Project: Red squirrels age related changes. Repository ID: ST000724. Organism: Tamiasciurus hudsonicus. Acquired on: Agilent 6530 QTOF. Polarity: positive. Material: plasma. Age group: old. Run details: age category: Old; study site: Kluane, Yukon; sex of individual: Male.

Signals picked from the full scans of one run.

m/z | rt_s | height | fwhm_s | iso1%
252.129 | 1202 | 4.3e3 | 5 | -
612.292 | 1202 | 4.2e3 | 6 | 42
299.121 | 1202 | 4.2e3 | 6 | 27
581.286 | 1202 | 3.8e3 | 6 | -
691.444 | 1202 | 3.6e3 | 5 | 54
598.325 | 1202 | 3.2e3 | 4 | -
743.509 | 1202 | 3.0e3 | 4 | 98
454.279 | 1203 | 3.4e3 | 7 | 29
372.311 | 1206 | 1.4e4 | 5 | 25
356.280 | 1206 | 4.7e3 | 5 | 31
330.254 | 1206 | 9.7e3 | 4 | -
184.987 | 1207 | 8.6e3 | 93 | -
239.165 | 1207 | 1.2e4 | 6 | 18
140.994 | 1207 | 3.8e3 | 31 | -
333.205 | 1208 | 5.2e3 | 10 | 19
544.270 | 1208 | 3.8e3 | 10 | 35
522.287 | 1209 | 1.3e4 | 10 | 35
538.253 | 1209 | 7.2e3 | 9 | 32
311.220 | 1209 | 3.5e3 | 7 | -
554.225 | 1210 | 2.8e3 | 10 | -
158.011 | 1210 | 2.8e3 | 114 | -
356.140 | 1212 | 3.8e3 | 6 | -
111.044 | 1212 | 9.3e3 | 5 | 10
297.143 | 1212 | 7.9e3 | 5 | 16
354.137 | 1212 | 6.6e3 | 5 | 25
344.130 | 1212 | 6.2e3 | 5 | 25
226.039 | 1212 | 6.1e3 | 5 | 14
399.180 | 1212 | 4.8e3 | 5 | 23
303.158 | 1212 | 4.7e3 | 5 | -
57.071 | 1212 | 4.0e3 | 5 | -
338.166 | 1213 | 5.3e3 | 6 | -
71.086 | 1213 | 5.0e3 | 5 | -
101.060 | 1213 | 4.4e3 | 5 | -
221.154 | 1213 | 4.1e3 | 6 | -
365.138 | 1213 | 3.9e3 | 5 | 33
343.148 | 1213 | 3.0e3 | 6 | -
249.185 | 1213 | 1.1e4 | 5 | 18
301.143 | 1214 | 4.9e3 | 5 | 22
277.215 | 1214 | 4.1e3 | 7 | -
181.159 | 1215 | 3.1e3 | 5 | -
295.227 | 1215 | 9.8e3 | 6 | 27
387.290 | 1216 | 7.5e3 | 5 | 33
445.295 | 1216 | 6.5e3 | 5 | 35
110.009 | 1217 | 4.5e3 | 156 | -
267.194 | 1218 | 1.1e4 | 6 | 14
227.200 | 1218 | 6.3e3 | 4 | 19
310.236 | 1218 | 6.0e3 | 5 | -
288.253 | 1218 | 4.5e3 | 5 | -
225.150 | 1219 | 8.0e3 | 5 | 16
167.013 | 1219 | 7.6e3 | 52 | -
357.279 | 1220 | 6.7e3 | 5 | 32
415.284 | 1220 | 6.8e3 | 5 | 31
123.004 | 1220 | 3.1e3 | 152 | -
635.377 | 1221 | 4.8e3 | 5 | 42
407.185 | 1221 | 4.7e3 | 4 | 33
577.374 | 1221 | 3.7e3 | 5 | 38
307.191 | 1222 | 4.4e3 | 5 | -
385.221 | 1222 | 3.4e3 | 5 | 29
261.147 | 1223 | 1.1e4 | 4 | -
239.167 | 1223 | 7.1e3 | 4 | 22
221.154 | 1224 | 6.4e3 | 7 | 18
315.252 | 1224 | 3.6e3 | 5 | -
297.242 | 1224 | 3.6e3 | 9 | 22
279.228 | 1224 | 4.7e3 | 4 | 22
213.098 | 1224 | 2.8e3 | 6 | -
369.229 | 1225 | 4.4e3 | 5 | 35
263.169 | 1225 | 2.9e3 | 7 | -
404.265 | 1225 | 5.8e3 | 5 | 29
266.209 | 1225 | 4.8e3 | 5 | -
295.193 | 1226 | 6.1e3 | 2 | -
244.227 | 1226 | 6.7e3 | 5 | 19
255.197 | 1227 | 3.3e3 | 7 | -
291.194 | 1227 | 7.5e3 | 6 | 21
251.200 | 1228 | 3.7e3 | 6 | -
243.137 | 1228 | 3.5e3 | 6 | -
317.211 | 1228 | 2.9e3 | 6 | -
365.229 | 1228 | 3.7e3 | 6 | 28
142.967 | 1230 | 3.8e3 | 4 | -
413.269 | 1230 | 3.6e3 | 5 | 39
503.334 | 1230 | 3.4e3 | 6 | 39
553.148 | 1230 | 3.7e3 | 5 | 31
423.288 | 1231 | 3.7e3 | 4 | 39
499.303 | 1231 | 3.6e3 | 4 | -
263.199 | 1231 | 3.0e3 | 6 | 26
200.201 | 1232 | 7.5e3 | 5 | 18
332.332 | 1232 | 3.9e3 | 7 | 25
205.195 | 1232 | 1.9e4 | 4 | 19
416.265 | 1232 | 8.7e3 | 4 | 24
437.190 | 1232 | 3.4e3 | 4 | 32
303.197 | 1232 | 3.4e3 | 4 | -
251.164 | 1233 | 1.0e4 | 4 | -
500.305 | 1233 | 4.3e3 | 10 | 42
229.180 | 1233 | 3.8e3 | 5 | 17
522.287 | 1233 | 2.9e3 | 11 | 41
295.227 | 1234 | 3.6e3 | 5 | -
433.292 | 1236 | 6.8e3 | 4 | -
463.218 | 1236 | 5.3e3 | 4 | -
428.770 | 1236 | 5.0e3 | 4 | -
489.237 | 1236 | 4.1e3 | 6 | 43
440.337 | 1236 | 3.4e3 | 5 | -
897.523 | 1236 | 1.6e4 | 4 | 52
244.639 | 1236 | 1.4e4 | 6 | 28
447.247 | 1236 | 7.5e3 | 5 | 28
834.607 | 1236 | 5.4e3 | 4 | 49
855.536 | 1236 | 4.0e3 | 3 | 47
465.223 | 1236 | 3.9e3 | 5 | 35
454.352 | 1236 | 3.2e3 | 5 | -
799.570 | 1236 | 3.0e3 | 4 | 57
422.324 | 1237 | 4.6e3 | 8 | -
215.122 | 1237 | 3.4e3 | 7 | 38
493.250 | 1237 | 3.2e3 | 5 | -
163.076 | 1237 | 4.5e3 | 7 | 16
301.217 | 1238 | 1.3e4 | 5 | 23
455.339 | 1238 | 3.3e3 | 4 | 32
387.289 | 1238 | 3.1e3 | 4 | -
337.238 | 1238 | 8.2e3 | 5 | 23
445.293 | 1238 | 5.0e3 | 5 | 28
261.185 | 1238 | 3.7e3 | 4 | -
359.220 | 1241 | 6.3e3 | 5 | 32
319.226 | 1241 | 8.9e3 | 5 | 23
142.969 | 1241 | 3.9e3 | 10 | -
398.327 | 1242 | 1.5e4 | 5 | 31
339.197 | 1242 | 9.3e3 | 5 | -
415.283 | 1242 | 3.2e3 | 5 | -
277.212 | 1243 | 7.8e3 | 4 | -
357.278 | 1243 | 7.2e3 | 4 | 24
300.289 | 1243 | 8.8e3 | 4 | 25
140.991 | 1244 | 3.3e3 | 6 | -
289.157 | 1244 | 6.7e3 | 4 | 17
267.184 | 1244 | 3.1e3 | 5 | -
116.986 | 1245 | 5.8e3 | 152 | -
567.164 | 1245 | 5.1e3 | 4 | 37
99.970 | 1245 | 3.9e3 | 151 | -
333.207 | 1246 | 6.6e3 | 9 | 26
140.994 | 1246 | 3.7e3 | 16 | -
126.980 | 1247 | 7.9e3 | 33 | -
397.220 | 1248 | 6.0e3 | 5 | 23
349.235 | 1248 | 3.9e3 | 4 | -
579.294 | 1248 | 3.7e3 | 3 | -
299.202 | 1249 | 6.6e3 | 5 | 28
567.307 | 1250 | 4.7e3 | 4 | 36
57.071 | 1251 | 4.5e3 | 8 | -
142.970 | 1251 | 3.3e3 | 5 | -
533.339 | 1251 | 3.7e3 | 4 | 42
312.231 | 1252 | 9.6e3 | 5 | -
98.984 | 1252 | 5.9e3 | 4 | -
351.125 | 1252 | 5.8e3 | 4 | -
74.097 | 1252 | 3.9e3 | 5 | -
269.186 | 1252 | 3.6e3 | 3 | -
194.097 | 1252 | 3.2e3 | 2 | -
601.290 | 1252 | 7.7e3 | 3 | 31
155.047 | 1252 | 7.5e3 | 4 | -
605.413 | 1252 | 3.4e3 | 3 | 28
313.144 | 1253 | 1.1e4 | 6 | 25
281.247 | 1253 | 1.0e4 | 4 | 22
91.055 | 1253 | 3.1e3 | 4 | -
299.258 | 1253 | 4.1e3 | 3 | 23
198.625 | 1253 | 3.3e3 | 5 | 31
355.221 | 1253 | 3.1e3 | 3 | 23
293.210 | 1254 | 4.6e3 | 23 | 27
389.231 | 1254 | 2.8e3 | 5 | 33
237.149 | 1255 | 5.6e3 | 3 | -
333.205 | 1255 | 3.7e3 | 5 | 28
291.226 | 1256 | 4.6e3 | 5 | -
205.086 | 1258 | 1.4e4 | 4 | 12
149.023 | 1258 | 1.1e4 | 5 | 11
579.294 | 1258 | 5.9e3 | 4 | 31
469.293 | 1258 | 1.7e4 | 4 | 30
429.300 | 1258 | 5.9e3 | 5 | 31
935.372 | 1258 | 3.6e3 | 4 | -
353.231 | 1259 | 3.8e3 | 5 | 24
330.338 | 1259 | 3.4e3 | 5 | 30
387.283 | 1260 | 3.0e3 | 5 | 26
449.200 | 1260 | 3.1e3 | 4 | -
265.179 | 1261 | 1.2e4 | 3 | 17
486.380 | 1261 | 4.0e3 | 3 | -
339.245 | 1261 | 3.5e3 | 4 | -
183.174 | 1261 | 2.9e3 | 5 | -
218.101 | 1261 | 2.8e3 | 4 | -
197.590 | 1261 | 2.8e3 | 4 | 28
337.229 | 1262 | 1.7e4 | 6 | 22
323.204 | 1262 | 5.9e3 | 4 | 28
301.214 | 1263 | 9.0e3 | 4 | 23
279.201 | 1263 | 4.8e3 | 4 | -
142.968 | 1263 | 3.8e3 | 4 | -
140.992 | 1264 | 3.9e3 | 12 | -
143.961 | 1265 | 1.1e4 | 72 | -
385.225 | 1265 | 5.8e3 | 4 | -
145.955 | 1265 | 4.9e3 | 150 | -
237.150 | 1265 | 4.1e3 | 4 | -
235.168 | 1265 | 3.4e3 | 5 | -
197.190 | 1265 | 4.2e3 | 4 | -
345.238 | 1265 | 3.7e3 | 6 | -
378.242 | 1266 | 1.2e4 | 4 | 24
184.986 | 1266 | 1.0e4 | 54 | 10
261.149 | 1266 | 4.1e3 | 3 | -
915.491 | 1266 | 3.2e3 | 4 | 38
302.306 | 1267 | 1.1e4 | 4 | 22
381.264 | 1267 | 4.4e3 | 4 | 32
403.246 | 1267 | 1.5e4 | 4 | 26
317.213 | 1267 | 3.1e3 | 6 | -
443.277 | 1268 | 1.0e4 | 2 | 34
977.043 | 1269 | 2.9e3 | 3 | -
423.223 | 1269 | 4.9e3 | 7 | 30
975.375 | 1269 | 3.4e3 | 6 | -
975.490 | 1270 | 3.3e3 | 8 | -
973.273 | 1270 | 5.2e3 | 5 | -
873.940 | 1271 | 6.1e3 | 4 | -
971.712 | 1271 | 3.4e3 | 3 | -
973.385 | 1271 | 5.5e3 | 4 | -
973.490 | 1271 | 4.3e3 | 4 | -
975.153 | 1273 | 4.5e3 | 9 | -
448.343 | 1273 | 3.6e3 | 3 | -
455.312 | 1274 | 1.1e4 | 4 | 31
253.215 | 1274 | 5.8e3 | 6 | 19
433.332 | 1274 | 5.3e3 | 4 | 36
333.203 | 1275 | 1.2e4 | 4 | 23
294.213 | 1275 | 3.1e3 | 11 | -
403.245 | 1275 | 4.3e3 | 4 | -
476.279 | 1276 | 8.5e3 | 4 | 37
337.236 | 1276 | 8.1e3 | 19 | 23
482.310 | 1276 | 7.2e3 | 7 | 35
357.278 | 1276 | 1.7e4 | 4 | -
378.259 | 1276 | 9.7e3 | 4 | 27
454.295 | 1276 | 3.3e3 | 4 | -
507.366 | 1277 | 1.7e4 | 4 | 36
540.366 | 1277 | 9.3e3 | 5 | 33
562.349 | 1277 | 6.7e3 | 4 | 30
165.164 | 1277 | 4.9e3 | 4 | -
161.589 | 1277 | 4.2e3 | 5 | 24
225.185 | 1277 | 3.6e3 | 4 | 21
327.150 | 1277 | 3.0e3 | 4 | -
301.218 | 1277 | 1.5e4 | 5 | 20
673.465 | 1277 | 5.6e3 | 3 | 51
360.311 | 1277 | 5.4e3 | 4 | -
283.230 | 1277 | 4.2e3 | 4 | -
299.257 | 1277 | 4.0e3 | 4 | 27
109.101 | 1277 | 3.0e3 | 5 | -
281.246 | 1278 | 1.0e4 | 3 | 22
269.211 | 1278 | 8.5e3 | 4 | 19
355.222 | 1278 | 2.8e3 | 3 | -
347.254 | 1279 | 5.3e3 | 3 | 38
411.308 | 1279 | 5.1e3 | 3 | 34
402.357 | 1280 | 5.3e3 | 4 | 31
275.164 | 1280 | 3.9e3 | 8 | 20
371.327 | 1280 | 6.4e3 | 4 | -
182.984 | 1280 | 5.5e3 | 37 | -
353.236 | 1281 | 4.5e3 | 4 | 26
373.272 | 1281 | 4.5e3 | 4 | 28
413.268 | 1281 | 1.4e4 | 4 | 27
475.338 | 1281 | 3.0e3 | 7 | -
393.298 | 1281 | 2.8e3 | 3 | -
427.283 | 1282 | 8.7e3 | 4 | 28
172.976 | 1282 | 4.4e3 | 36 | -
372.346 | 1282 | 3.5e3 | 3 | -
486.319 | 1284 | 3.3e3 | 4 | -
289.179 | 1284 | 6.6e3 | 7 | -
492.311 | 1284 | 4.7e3 | 6 | 35
128.987 | 1284 | 3.9e3 | 37 | -
514.291 | 1284 | 3.1e3 | 5 | -
468.309 | 1285 | 1.4e4 | 4 | 31
490.292 | 1285 | 7.5e3 | 4 | -
492.307 | 1285 | 4.1e3 | 7 | 52
253.216 | 1287 | 5.3e3 | 5 | -
271.226 | 1287 | 3.5e3 | 5 | -
335.219 | 1287 | 7.1e3 | 10 | -
321.238 | 1287 | 4.9e3 | 8 | 25
395.276 | 1287 | 3.8e3 | 4 | -
237.220 | 1287 | 3.0e3 | 3 | -
297.243 | 1288 | 8.1e3 | 5 | 22
247.227 | 1288 | 6.1e3 | 4 | -
167.013 | 1288 | 5.7e3 | 40 | -
392.280 | 1288 | 5.5e3 | 3 | -
525.298 | 1289 | 3.1e3 | 4 | 32
467.313 | 1290 | 3.6e3 | 4 | -
289.178 | 1291 | 1.8e4 | 4 | 17
421.234 | 1291 | 1.0e4 | 4 | 22
249.185 | 1291 | 7.6e3 | 4 | 19
158.998 | 1291 | 6.5e3 | 36 | -
225.184 | 1291 | 6.1e3 | 3 | 19
126.982 | 1291 | 5.7e3 | 24 | -
399.253 | 1291 | 4.8e3 | 4 | 21
97.969 | 1291 | 3.5e3 | 36 | -
307.227 | 1292 | 5.1e3 | 7 | -
408.309 | 1292 | 3.7e3 | 4 | -
237.217 | 1292 | 2.9e3 | 4 | -
255.232 | 1292 | 1.2e4 | 8 | -
335.221 | 1292 | 4.7e3 | 3 | -
323.225 | 1292 | 2.9e3 | 4 | -
405.298 | 1292 | 2.8e3 | 3 | -
471.378 | 1293 | 5.8e3 | 3 | 32
561.380 | 1293 | 5.0e3 | 5 | 42
398.362 | 1293 | 3.6e3 | 5 | 30
110.009 | 1293 | 3.5e3 | 40 | -
487.338 | 1293 | 3.2e3 | 5 | 47
299.202 | 1293 | 1.4e4 | 4 | 25
777.405 | 1293 | 7.4e3 | 6 | 49
655.398 | 1293 | 7.2e3 | 3 | 51
253.213 | 1294 | 4.5e3 | 6 | -
293.209 | 1294 | 1.8e4 | 4 | -
271.138 | 1294 | 4.5e3 | 3 | -
291.245 | 1294 | 3.3e3 | 3 | -
475.309 | 1294 | 2.9e3 | 4 | -
635.428 | 1295 | 2.9e3 | 4 | 48
277.184 | 1295 | 1.2e4 | 2 | -
349.236 | 1295 | 9.0e3 | 4 | 21
455.313 | 1296 | 8.8e3 | 3 | 28
443.268 | 1296 | 6.3e3 | 5 | -
433.330 | 1296 | 3.7e3 | 3 | -
395.276 | 1296 | 3.0e3 | 6 | -
351.252 | 1297 | 5.8e3 | 6 | -
113.964 | 1298 | 2.8e3 | 33 | -
501.319 | 1298 | 6.2e3 | 5 | 28
368.352 | 1298 | 3.7e3 | 4 | -
140.961 | 1298 | 2.9e3 | 18 | -
253.632 | 1299 | 1.4e4 | 4 | 28
357.262 | 1299 | 1.0e4 | 3 | 24
126.983 | 1299 | 5.2e3 | 17 | -
263.198 | 1299 | 3.3e3 | 14 | 25
343.226 | 1299 | 8.8e3 | 6 | 29
287.237 | 1299 | 4.5e3 | 4 | -
503.335 | 1300 | 1.5e4 | 4 | 32
443.255 | 1300 | 8.6e3 | 4 | -
445.329 | 1300 | 4.7e3 | 3 | 39
440.315 | 1300 | 4.2e3 | 4 | -
289.180 | 1300 | 3.2e3 | 6 | -
341.210 | 1301 | 8.2e3 | 7 | 25
255.232 | 1301 | 5.1e3 | 3 | 21
329.246 | 1301 | 3.9e3 | 4 | -
414.358 | 1301 | 3.2e3 | 3 | -
325.216 | 1302 | 1.9e4 | 4 | 23
285.223 | 1302 | 5.2e3 | 5 | -
455.280 | 1302 | 1.3e4 | 4 | 27
330.261 | 1302 | 6.4e3 | 4 | -
367.159 | 1302 | 3.4e3 | 4 | -
351.189 | 1303 | 1.8e4 | 3 | 23
313.237 | 1303 | 1.6e4 | 3 | 23
278.639 | 1303 | 1.2e4 | 3 | 30
337.231 | 1303 | 8.6e3 | 3 | -
309.240 | 1303 | 7.1e3 | 3 | 30
330.264 | 1303 | 6.6e3 | 3 | -
401.286 | 1303 | 6.3e3 | 4 | -
357.202 | 1303 | 6.2e3 | 3 | 28
669.429 | 1303 | 3.3e3 | 3 | 38
280.158 | 1303 | 3.2e3 | 4 | -
663.416 | 1303 | 3.0e3 | 3 | 56
293.210 | 1303 | 1.3e4 | 5 | 22
383.222 | 1303 | 1.1e4 | 3 | 24
757.521 | 1303 | 9.0e3 | 3 | 55
237.186 | 1303 | 7.6e3 | 3 | 23
741.529 | 1303 | 2.9e3 | 3 | 44
440.339 | 1304 | 1.0e4 | 4 | 30
369.277 | 1304 | 7.9e3 | 4 | 33
231.132 | 1304 | 3.2e3 | 5 | -
867.595 | 1304 | 7.6e3 | 3 | 60
140.994 | 1304 | 6.1e3 | 37 | -
851.599 | 1304 | 3.9e3 | 3 | 59
425.233 | 1305 | 7.8e3 | 4 | -
145.954 | 1305 | 7.5e3 | 35 | -
835.601 | 1305 | 7.1e3 | 3 | 60
390.307 | 1305 | 6.5e3 | 4 | -
491.278 | 1305 | 3.1e3 | 4 | -
239.167 | 1305 | 3.0e3 | 3 | -
476.279 | 1305 | 8.2e3 | 5 | -
116.986 | 1305 | 6.1e3 | 39 | -
452.372 | 1305 | 4.1e3 | 4 | -
291.200 | 1305 | 3.4e3 | 2 | -
485.323 | 1306 | 3.9e3 | 5 | 40
184.986 | 1306 | 1.6e4 | 35 | -
186.981 | 1306 | 7.0e3 | 31 | -
99.969 | 1306 | 6.1e3 | 35 | -
585.177 | 1306 | 3.7e3 | 4 | 45
607.159 | 1306 | 3.6e3 | 4 | -
323.230 | 1307 | 8.0e3 | 3 | -
282.278 | 1307 | 4.9e3 | 3 | -
403.250 | 1307 | 3.2e3 | 9 | -
111.117 | 1307 | 1.5e4 | 3 | 14
427.285 | 1307 | 1.2e4 | 4 | 28
287.222 | 1307 | 9.2e3 | 3 | 18
304.248 | 1307 | 8.1e3 | 4 | -
351.249 | 1307 | 4.8e3 | 6 | -
332.278 | 1307 | 3.4e3 | 3 | -
405.298 | 1308 | 4.6e3 | 2 | -
305.246 | 1308 | 4.5e3 | 8 | -
236.642 | 1308 | 3.0e3 | 3 | -
410.326 | 1309 | 7.7e3 | 4 | -
483.308 | 1309 | 5.4e3 | 4 | 35
807.572 | 1309 | 5.0e3 | 3 | 55
447.290 | 1309 | 3.7e3 | 2 | -
713.530 | 1309 | 3.4e3 | 2 | 42
489.336 | 1309 | 3.4e3 | 4 | -
446.308 | 1309 | 2.8e3 | 4 | -
430.386 | 1309 | 4.6e3 | 4 | -
369.381 | 1309 | 3.8e3 | 5 | -
253.214 | 1309 | 3.0e3 | 5 | -
455.289 | 1309 | 2.9e3 | 6 | -
402.239 | 1310 | 9.1e3 | 4 | -
303.232 | 1310 | 7.7e3 | 3 | -
383.227 | 1310 | 4.1e3 | 5 | -
394.325 | 1310 | 3.6e3 | 3 | -
